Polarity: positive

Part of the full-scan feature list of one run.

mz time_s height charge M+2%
426.151 549 1.4e1 - -
369.175 549 4.1e1 - -
281.109 549 4.1e1 - -
488.271 549 2.9e1 - -
796.353 549 2.4e1 - -
111.521 549 2.0e1 - -
119.052 549 1.4e1 - -
425.140 550 5.4e1 - -
795.331 550 5.1e1 - -
147.070 550 2.2e1 - -
440.094 550 1.8e1 - -
129.057 550 1.7e1 - -
112.962 550 1.5e1 - -
487.110 551 2.8e1 - -
390.202 551 1.4e1 - -
288.296 552 4.4e1 - -
241.895 553 1.6e1 - -
143.962 554 1.6e1 - -
169.979 555 1.7e1 - -
139.991 556 2.5e1 - -
171.998 556 1.4e1 - -
418.226 557 2.4e1 - -
115.970 558 2.0e1 - -
241.888 559 1.8e1 - -
169.984 561 1.9e1 - -
172.000 561 1.4e1 - -
143.962 562 1.3e1 - -
143.967 563 1.6e1 - -
130.011 563 1.3e1 - -
182.991 564 1.5e1 - -
156.976 564 1.4e1 - -
111.522 565 1.9e1 - -
184.990 566 1.8e1 - -
288.295 567 1.8e1 - -
111.985 567 2.3e1 - -
159.968 567 1.5e1 - -
158.008 568 2.4e1 - -
100.511 568 2.4e1 - -
143.965 569 2.3e1 - -
114.975 569 1.4e1 - -
141.964 570 4.5e1 - -
139.991 570 3.3e1 - -
112.962 572 1.4e1 - -
140.997 572 1.4e1 - -
111.988 573 2.7e1 - -
184.991 574 2.0e1 - -
130.014 574 1.7e1 - -
169.983 574 1.6e1 - -
130.970 575 5.8e1 - -
186.966 577 4.4e1 - -
111.982 577 2.2e1 - -
241.891 577 2.0e1 - -
275.206 578 1.6e1 - -
143.971 578 1.4e1 - -
156.974 579 1.3e1 - -
139.992 582 3.1e1 - -
159.968 582 1.3e1 - -
113.016 583 1.5e1 - -
158.006 584 2.1e1 - -
154.999 584 1.4e1 - -
1179.395 585 1.9e1 - -
943.916 585 1.9e1 - -
1179.643 585 1.3e1 - -
1179.134 586 1.9e1 - -
953.100 586 1.4e1 - -
115.968 587 2.4e1 - -
953.112 587 1.3e1 - -
944.303 588 1.8e1 - -
1179.898 588 1.8e1 - -
111.520 588 1.7e1 - -
953.704 588 1.5e1 - -
184.990 588 2.1e1 - -
111.524 588 1.4e1 - -
943.891 588 1.4e1 - -
143.965 589 2.1e1 - -
110.021 591 3.6e1 - -
943.711 591 1.8e1 - -
953.312 591 1.7e1 - -
1179.128 592 1.8e1 1 -
258.890 592 1.5e1 - -
953.500 592 1.5e1 - -
145.938 592 1.5e1 - -
100.510 592 2.7e1 - -
115.968 593 2.4e1 - -
1191.378 594 1.7e1 - -
139.992 595 3.1e1 - -
154.996 595 2.1e1 - -
183.084 596 4.9e1 - -
171.995 596 1.6e1 - -
112.963 596 1.4e1 - -
145.959 598 1.3e1 - -
241.891 599 1.8e1 - -
139.997 601 2.3e1 - -
446.257 601 2.8e1 - -
158.003 601 2.2e1 - -
111.984 601 1.8e1 - -
460.270 602 2.9e1 - -
182.978 602 2.5e1 - -
141.967 604 4.6e1 - -
117.967 604 1.7e1 - -
159.970 604 1.6e1 - -
128.955 606 4.3e1 - -
110.020 606 3.7e1 - -
186.962 606 4.3e1 - -
415.221 607 5.0e1 1 -
139.992 607 2.4e1 - -
446.255 608 3.2e1 - -
184.992 608 2.1e1 - -
158.006 608 2.5e1 - -
184.984 609 2.2e1 - -
186.966 610 4.4e1 - -
111.985 610 1.4e1 - -
360.305 611 1.4e1 - -
112.519 612 1.6e1 - -
139.994 613 2.4e1 - -
241.887 614 1.6e1 - -
169.977 614 1.5e1 - -
141.991 615 1.5e1 - -
515.342 615 1.4e1 - -
730.299 616 6.0e1 1 -
346.298 616 2.9e1 - -
141.963 616 4.5e1 - -
128.953 617 4.7e1 - -
261.226 617 3.6e1 - -
367.645 617 1.6e1 - -
360.320 617 1.5e1 - -
154.992 618 2.2e1 - -
497.317 619 5.3e1 - -
368.149 620 2.5e1 - -
695.408 620 3.4e1 - -
701.354 621 1.5e1 - -
128.955 622 3.8e1 - -
477.290 622 1.5e1 - -
659.372 623 6.2e1 - -
730.290 623 6.0e1 - -
731.309 623 3.9e1 - -
367.151 623 5.1e1 2 -
366.152 623 3.2e1 - -
261.231 623 2.6e1 - -
571.248 623 1.7e1 - -
130.971 624 3.6e1 - -
368.145 624 2.4e1 2 -
569.241 624 1.4e1 - -
335.268 624 4.6e1 - -
700.361 624 2.6e1 - -
111.985 624 1.9e1 - -
130.967 626 3.5e1 - -
143.965 627 1.8e1 - -
141.967 627 4.7e1 - -
154.994 628 1.8e1 - -
186.966 629 3.8e1 - -
158.007 629 1.9e1 - -
336.267 631 2.2e1 - -
571.254 631 1.5e1 - -
365.652 632 1.8e1 - -
159.969 632 1.3e1 - -
704.328 632 5.5e1 - -
659.365 633 5.2e1 - -
516.328 633 2.6e1 - -
715.340 633 2.4e1 - -
1370.813 633 1.3e1 - -
369.149 633 1.3e1 - -
707.347 633 1.8e1 - -
279.236 633 1.7e1 - -
696.409 634 4.8e1 - -
158.009 634 1.9e1 - -
1044.524 634 1.7e1 - -
113.968 634 4.1e1 - -
286.121 634 2.1e1 - -
367.651 635 3.9e1 - -
1406.687 635 1.4e1 - -
293.219 635 1.6e1 - -
515.329 636 6.2e1 - -
733.292 636 4.1e1 1 30
113.016 636 1.5e1 - -
468.308 636 1.5e1 - -
241.891 636 1.4e1 - -
285.122 637 1.6e1 - -
678.375 637 2.1e1 - -
156.993 638 1.7e1 - -
366.653 638 1.6e1 - -
1044.020 638 1.6e1 2 -
140.998 638 1.4e1 - -
729.285 638 1.3e1 - -
659.371 638 5.2e1 - -
309.207 639 2.0e1 - -
633.284 639 1.8e1 - -
703.840 639 1.3e1 - -
368.148 639 5.7e1 - -
243.215 639 3.6e1 - -
141.961 639 3.5e1 - -
706.830 639 3.3e1 - -
715.334 639 3.0e1 - -
1043.530 639 2.4e1 1 -
678.387 639 2.1e1 - -
269.178 639 1.9e1 - -
722.437 640 4.3e1 - -
569.251 640 3.1e1 - -
1043.517 640 2.0e1 - -
286.126 640 1.8e1 - -
